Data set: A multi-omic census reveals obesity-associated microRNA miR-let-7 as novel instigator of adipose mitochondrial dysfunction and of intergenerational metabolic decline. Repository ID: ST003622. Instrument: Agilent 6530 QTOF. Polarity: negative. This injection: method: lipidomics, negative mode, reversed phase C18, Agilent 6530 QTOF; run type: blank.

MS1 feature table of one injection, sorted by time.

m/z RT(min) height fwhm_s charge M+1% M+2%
288.019 9.28 1.7e3 8 - - -
808.736 9.28 1.7e3 9 - - -
171.105 9.28 1.3e3 3 - - -
352.217 9.28 1.2e3 21 - - -
837.701 9.28 9.9e2 5 - - -
156.031 9.28 9.1e2 38 - - -
423.135 9.29 1.1e3 6 - - -
403.125 9.29 9.8e2 5 - - -
687.005 9.30 1.2e3 20 - - -
160.063 9.30 1.0e3 11 - - -
138.023 9.30 9.6e2 4 - - -
520.910 9.31 1.4e3 25 - - -
171.102 9.31 1.3e3 5 - - -
307.029 9.31 1.3e3 6 - - -
364.980 9.31 1.3e3 27 - - -
390.007 9.31 1.1e3 13 - - -
792.864 9.31 1.1e3 32 - - -
142.120 9.31 1.1e3 4 - - -
171.138 9.31 9.8e2 7 - - -
955.027 9.31 9.4e2 10 - - -
198.979 9.32 1.3e3 11 - - -
438.978 9.32 1.1e3 3 - - -
1079.979 9.32 1.1e3 21 - - -
813.009 9.32 9.3e2 37 - - -
499.171 9.33 1.4e3 28 - - -
833.011 9.33 1.3e3 34 - - -
859.006 9.33 9.1e2 129 - - -
182.995 9.34 1.2e3 5 - - -
269.243 9.35 1.4e3 7 - - -
155.031 9.35 1.4e3 3 - - -
430.159 9.35 1.3e3 96 - - -
274.967 9.35 1.3e3 7 - - -
157.124 9.35 9.3e2 5 - - -
447.032 9.36 1.7e3 24 - - -
226.000 9.36 1.1e3 10 - - -
311.173 9.37 1.1e3 2 - - -
303.004 9.37 1.0e3 8 - - -
441.252 9.37 9.1e2 3 - - -
520.970 9.37 1.6e3 13 - - -
297.087 9.37 1.4e3 74 - - -
